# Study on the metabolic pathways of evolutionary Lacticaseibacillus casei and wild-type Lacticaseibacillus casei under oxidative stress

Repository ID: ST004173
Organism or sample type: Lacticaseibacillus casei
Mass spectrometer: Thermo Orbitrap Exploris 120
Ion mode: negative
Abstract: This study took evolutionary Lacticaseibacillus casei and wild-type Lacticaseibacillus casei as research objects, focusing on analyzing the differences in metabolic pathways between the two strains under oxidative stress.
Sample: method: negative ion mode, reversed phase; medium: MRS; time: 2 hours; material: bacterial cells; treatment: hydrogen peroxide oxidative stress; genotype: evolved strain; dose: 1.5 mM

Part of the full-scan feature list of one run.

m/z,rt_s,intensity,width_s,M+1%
359.0621,187,5.8e5,2,-
657.3211,187,5.8e5,3,-
318.1673,187,5.5e5,2,-
847.3311,187,4.9e5,2,-
590.2706,187,4.9e5,3,-
806.3337,187,3.2e6,2,38
286.1775,187,9.4e5,4,-
658.3048,187,8.5e5,3,29
800.8310,187,8.4e5,2,76
308.1255,187,4.9e5,2,-
574.2751,187,4.2e5,4,-
245.1145,187,3.6e6,2,13
992.3971,187,1.7e6,2,46
358.1985,187,1.0e6,2,-
332.1257,187,8.8e5,2,-
336.1568,187,8.8e5,2,-
549.2798,187,8.0e5,3,-
724.3644,187,7.5e5,2,37
839.3921,187,4.6e5,2,58
665.3272,187,4.1e5,3,-
501.2321,188,2.1e6,2,25
624.3005,188,1.7e6,3,35
464.1923,188,6.0e5,2,-
849.3757,188,4.2e5,3,97
611.3165,188,1.7e6,2,23
557.2569,188,9.6e5,4,25
366.1672,188,4.5e5,2,-
893.9010,188,4.4e5,2,98
258.1461,188,2.6e6,2,13
826.3595,188,1.8e6,3,42
640.2953,188,1.6e6,2,31
259.1302,188,9.2e5,2,-
752.3588,188,6.2e5,3,-
865.8869,188,4.8e5,3,107
300.1931,188,4.7e5,2,-
501.1642,188,4.7e5,2,44
582.2535,188,3.1e6,3,28
750.3057,188,7.2e5,2,40
902.3997,188,5.4e5,3,-
201.1246,188,4.8e5,2,-
355.1624,189,2.0e6,2,15
394.1622,189,8.0e5,2,33
357.2509,189,7.0e5,4,-
314.1361,189,6.1e5,2,-
600.3003,189,6.0e5,3,-
875.4284,189,5.5e5,2,46
371.1938,189,5.5e5,7,-
989.4354,189,4.7e5,3,-
456.1744,189,1.4e6,2,19
293.1509,189,1.1e6,2,-
374.1728,189,9.4e5,3,22
403.1838,189,8.1e5,3,18
535.2267,189,6.3e5,3,-
775.3497,189,6.0e5,2,76
667.3424,189,5.2e5,2,52
251.1139,189,5.1e5,2,-
332.1464,189,4.7e5,2,-
330.1674,189,2.1e6,5,16
610.2493,189,7.7e5,3,34
387.1892,189,7.1e5,3,-
372.2140,189,6.4e5,2,-
792.8336,189,6.0e5,2,83
568.2386,189,5.7e5,2,-
727.3274,189,5.6e5,6,-
449.2044,189,5.5e5,1,-
360.1414,189,4.5e5,2,-
461.1889,189,4.3e5,7,-
527.2682,189,4.1e5,2,-
682.2585,189,2.2e6,2,36
302.1724,189,1.6e6,2,15
320.1619,189,1.3e6,2,-
183.1141,189,1.1e6,2,-
263.0807,189,9.1e5,2,-
324.1304,189,7.7e5,2,-
540.2310,189,6.4e5,2,-
334.1413,189,6.1e5,3,-
431.1949,189,5.9e5,1,-
736.3642,189,5.7e5,2,36
551.6878,190,2.9e6,2,47
841.3778,190,2.3e6,2,102
288.1568,190,1.7e6,2,-
373.2090,190,1.1e6,2,-
389.1929,190,8.7e5,8,-
560.2616,190,8.4e5,2,25
552.2435,190,6.8e5,2,-
788.8477,190,6.2e5,2,94
332.1830,190,5.1e5,2,-
516.2689,190,4.5e5,1,-
226.1200,190,4.5e5,2,-
515.2478,190,4.2e5,3,-
614.2799,190,3.5e6,2,32
378.1673,190,1.3e6,2,-
161.0821,190,9.8e5,2,-
420.1417,190,7.4e5,2,24
629.2789,190,7.3e5,2,35
728.3622,190,7.0e5,2,-
521.1907,190,6.6e5,1,-
668.2903,190,5.2e5,3,56
273.1096,190,4.5e5,2,-
660.3129,190,4.5e5,4,66
837.4122,190,4.2e5,3,53
350.1724,190,4.2e5,2,-
762.3506,190,2.6e6,2,43
341.1832,190,2.5e6,2,17
965.4715,190,2.4e6,2,48
638.2803,190,2.3e6,2,33
251.1040,190,1.0e6,2,-
470.1906,190,9.8e5,3,20
460.2052,190,9.3e5,3,-
541.2270,190,8.9e5,3,-
470.2626,190,8.0e5,2,-
292.1307,190,6.0e5,2,-
235.1091,190,6.0e5,2,-
461.2065,190,5.5e5,2,-
589.2606,190,5.2e5,2,75
265.1197,190,4.9e5,2,-
634.2492,190,4.8e5,2,-
814.3603,190,4.6e5,3,-
409.2459,191,2.0e6,3,22
426.2360,191,1.9e6,2,21
937.9134,191,1.6e6,3,118
342.1309,191,1.3e6,2,12
835.3601,191,9.5e5,2,48
484.2064,191,7.2e5,3,-
412.1842,191,6.9e5,3,-
468.2108,191,4.3e5,2,-
385.1732,191,9.6e5,2,-
386.2043,191,7.3e5,2,-
993.4675,191,5.4e5,3,88
290.0886,191,5.2e5,2,-
459.2471,191,4.8e5,2,-
815.3710,191,4.6e5,4,63
959.4243,191,4.2e5,2,54
388.1729,191,1.9e6,2,21
336.1205,191,1.2e6,2,-
457.2298,191,1.1e6,2,-
679.3067,191,8.9e5,2,44
855.3869,191,8.7e5,3,46
807.4024,191,8.5e5,2,-
697.3173,191,6.9e5,3,-
393.1414,191,6.0e5,2,-
316.1882,191,5.8e5,2,-
881.4020,191,5.7e5,3,70
603.2635,191,4.4e5,3,-
928.4158,191,4.1e5,2,87
569.2585,191,2.5e6,3,32
784.3497,191,1.8e6,4,38
389.0730,191,8.1e5,2,-
431.1789,191,7.6e5,5,22
408.1417,191,6.5e5,2,-
502.2162,192,2.8e6,2,22
484.2418,192,2.2e6,2,21
344.1829,192,1.6e6,2,15
366.1309,192,1.6e6,2,17
829.3708,192,1.5e6,2,39
278.1151,192,1.3e6,2,-
469.2420,192,1.3e6,3,23
577.2271,192,1.0e6,3,27
360.1778,192,9.3e5,2,-
710.3493,192,9.2e5,3,-
682.3545,192,6.9e5,2,-
344.2192,192,6.3e5,2,-
612.3006,192,5.3e5,4,-
809.8794,192,4.7e5,3,111
543.2431,192,1.2e6,3,17
556.2622,192,1.2e6,3,-
671.3022,192,1.1e6,4,27
711.3305,192,1.1e6,3,38
903.3862,192,1.1e6,3,43
427.2204,192,9.9e5,3,-
260.1044,192,9.8e5,2,-
920.4137,192,8.7e5,2,57
308.1256,192,6.7e5,2,-
584.3055,192,6.3e5,2,-
622.3218,192,6.2e5,2,34
587.2686,192,4.8e5,4,-
369.1782,192,2.8e6,2,18
978.4559,192,7.7e5,3,49
391.2093,192,5.9e5,3,-
372.1416,192,5.7e5,3,-
401.2407,192,5.1e5,2,-
688.3151,192,4.9e5,4,57
783.3547,192,4.7e5,3,-
449.2045,193,3.2e6,2,28
328.1518,193,2.6e6,2,14
259.1302,193,2.0e6,2,11
632.2695,193,1.2e6,2,38
376.1881,193,1.2e6,3,23
298.1413,193,1.1e6,2,-
627.3123,193,8.1e5,5,-
495.2578,193,6.7e5,3,27
555.2783,193,6.3e5,2,-
293.1148,193,5.2e5,2,-
358.1984,193,4.3e5,2,-
608.3059,193,1.4e6,2,32
664.2691,193,1.2e6,3,24
628.2936,193,1.1e6,2,29
685.3151,193,6.2e5,4,-
542.2133,193,5.3e5,2,53
387.2252,193,5.3e5,3,-
559.6851,193,5.1e5,2,52
695.3372,193,4.3e5,3,-
808.3870,193,4.3e5,3,44
604.2474,193,2.0e6,2,30
322.1413,193,6.4e5,3,-
560.2398,193,5.4e5,2,43
598.2852,193,5.3e5,3,-
544.2655,193,4.7e5,2,-
674.3013,193,4.2e5,3,-
470.2263,193,1.5e6,2,26
693.3229,193,1.3e6,2,32
885.9031,193,1.1e6,2,109
786.3654,193,1.0e6,2,42
604.2782,194,1.4e6,2,31
343.1989,194,1.1e6,2,22
372.2142,194,1.0e6,2,-
735.2259,194,8.3e5,2,29
718.8203,194,7.0e5,3,78
397.2460,194,6.0e5,2,-
601.3029,194,5.4e5,2,-
483.2575,194,5.3e5,3,-
600.3006,194,4.6e5,2,-
540.7773,194,4.3e5,2,-
279.0991,194,2.3e6,2,17
541.2631,194,2.1e6,3,25
229.1560,194,1.6e6,2,-
261.0884,194,1.3e6,2,-
527.2474,194,7.2e5,9,-
274.1202,194,6.4e5,2,-
596.2731,194,5.5e5,3,-
431.2151,194,4.3e5,3,-
393.1895,194,4.3e5,2,-
691.2359,194,2.9e6,2,30
456.2470,194,2.2e6,2,25
474.2215,194,1.3e6,2,-
691.3067,194,8.9e5,2,34
415.2203,194,8.5e5,6,-
556.2752,194,6.8e5,2,-
443.1936,194,6.4e5,2,-
550.2509,194,6.3e5,2,52
729.3445,194,5.9e5,3,36
201.1247,194,5.9e5,2,-
557.2594,194,5.6e5,5,-
712.3082,194,4.5e5,2,114
388.1552,194,4.5e5,2,-
356.1467,195,2.8e6,2,16
778.3458,195,8.7e5,2,43
454.2310,195,8.4e5,5,26
614.3524,195,6.8e5,4,32
459.2106,195,5.6e5,2,-
677.3639,195,5.3e5,2,42
802.8662,195,4.5e5,2,84
537.1872,195,4.4e5,2,-
529.2274,195,4.1e5,3,-
509.2737,195,2.3e6,2,28
633.2911,195,2.0e6,2,44
608.2251,195,1.4e6,2,29
744.7168,195,4.2e5,4,-
569.2949,195,3.2e6,2,30
884.4024,195,2.8e6,2,44
355.1990,195,2.3e6,2,19
369.2147,195,2.2e6,2,19
495.2230,195,7.7e5,2,26
679.3426,195,6.5e5,2,40
754.3778,195,6.3e5,2,39
475.2238,195,3.6e6,2,24
222.0774,195,2.3e6,2,-
284.1619,195,2.0e6,5,15
158.0825,195,2.0e6,2,-
246.1350,195,1.2e6,4,-
809.8786,195,9.0e5,2,85
314.1726,195,6.7e5,4,-
866.3772,195,5.6e5,3,104
437.1792,195,5.0e5,3,-
553.3004,195,4.7e5,2,-
350.1359,196,1.2e6,3,16
407.1570,196,7.5e5,3,-
209.0457,196,7.4e5,2,-
401.2048,196,5.4e5,7,-
804.3660,196,4.7e5,2,-
344.2193,196,4.4e5,2,-
320.1619,196,4.4e5,2,-
812.3815,196,1.3e6,2,37
552.2318,196,1.0e6,3,29
284.1256,196,9.2e5,2,-
156.1032,196,6.8e5,4,-
656.3631,196,4.6e5,2,-
658.2801,196,4.2e5,2,-
663.3009,196,1.7e6,2,32
457.1947,196,8.2e5,3,-
292.1306,196,7.1e5,3,-
380.1466,196,7.1e5,3,-
657.2745,196,7.0e5,2,70
719.3052,196,4.3e5,2,67
901.9063,196,4.2e5,3,-
293.1510,196,4.1e5,2,-
509.2382,196,4.1e5,3,-
844.8669,197,1.2e6,2,49
298.1775,197,1.1e6,4,19
499.2165,197,1.0e6,3,-
336.1205,197,9.8e5,3,25
934.4665,197,8.5e5,2,52
751.3287,197,7.6e5,2,40
71.3683,197,4.5e5,2,-
303.0626,197,1.7e6,2,-
369.1781,197,1.6e6,2,21
638.2800,197,1.6e6,3,58
364.1283,197,1.6e6,2,21
596.3054,197,1.5e6,2,32
385.2094,197,1.0e6,5,-
413.2045,197,7.6e5,5,-
585.2536,197,7.6e5,4,29
780.8522,197,7.2e5,2,60
864.4610,197,6.2e5,2,48
74.7046,197,4.7e5,2,-
865.3585,197,4.4e5,2,-
501.1842,197,4.3e5,3,-
566.2946,197,4.2e5,2,-
997.4607,197,1.6e6,2,38
513.2685,197,8.1e5,3,-
457.2428,197,5.0e5,2,-
599.3056,197,4.9e5,2,-
953.4682,197,4.7e5,3,85
426.1996,197,1.4e6,2,17
833.4192,197,1.2e6,3,40
954.4592,197,9.6e5,2,51
397.2212,197,5.1e5,2,-
371.1941,197,4.9e5,3,-
840.8865,197,4.7e5,2,88
580.3107,198,3.1e6,2,36
472.2420,198,2.8e6,2,25
776.3964,198,1.6e6,2,39
365.1568,198,9.5e5,2,-
539.2482,198,5.8e5,3,-
900.9515,198,5.8e5,3,93
470.2616,198,5.7e5,2,-
523.2527,198,5.3e5,2,-
78.1457,198,4.8e5,2,-
295.1402,198,4.1e5,2,-
872.4393,198,3.1e6,3,105
326.2089,198,1.9e6,6,20
829.3872,198,8.9e5,2,40
371.2666,198,7.5e5,5,-
498.2216,198,5.8e5,4,-
567.2411,198,5.3e5,2,-
263.1407,198,4.9e5,2,-
594.3264,198,4.8e5,2,-
729.3958,198,4.6e5,2,41
877.4443,198,2.7e6,2,53
343.1989,198,1.6e6,4,21
216.0879,198,1.1e6,2,-
514.2161,198,9.6e5,4,33
330.2038,198,8.9e5,2,-
308.1355,198,8.9e5,2,-
656.2909,198,5.9e5,3,-
600.2650,198,5.0e5,2,-
852.8638,198,5.0e5,2,86
551.2841,198,5.0e5,2,42
438.2363,198,4.8e5,3,-
383.2303,198,4.6e5,3,-
667.3429,198,2.0e6,2,39
628.3107,198,1.3e6,3,42
314.2089,198,1.2e6,2,-
667.3063,198,7.1e5,3,-
754.3394,198,6.6e5,3,37
403.1728,198,5.1e5,2,-
867.4230,198,4.9e5,2,50
622.3215,198,4.5e5,3,-
451.1475,199,2.1e6,4,23
741.3426,199,1.4e6,2,42
738.3804,199,1.3e6,2,37
683.3715,199,1.2e6,3,38
716.3494,199,8.1e5,2,35
350.1724,199,6.4e5,2,-
901.4050,199,6.2e5,2,52
627.2632,199,4.6e5,2,-
230.1149,199,4.4e5,2,-
592.3106,199,4.3e5,2,-
867.4267,199,4.3e5,2,58
315.0660,199,4.2e5,3,-
440.2519,199,2.1e6,3,24
722.3011,199,1.8e6,2,39
240.1356,199,1.2e6,2,-
448.2303,199,1.1e6,3,22
571.2741,199,6.7e5,3,-
801.8936,199,6.5e5,2,61
836.8693,199,6.0e5,2,90
796.3856,199,5.1e5,2,45
989.5085,199,5.1e5,3,75
698.2535,199,5.0e5,3,33
429.1996,199,4.9e5,6,-
566.2590,199,4.9e5,4,-
399.2252,199,4.5e5,5,-
293.1146,199,3.1e6,2,17
381.1781,199,2.9e6,2,20
862.4442,199,2.5e6,2,50
342.1672,199,1.9e6,2,16
455.0977,199,8.9e5,2,21
456.2104,199,7.1e5,5,-
517.2421,199,6.7e5,2,-
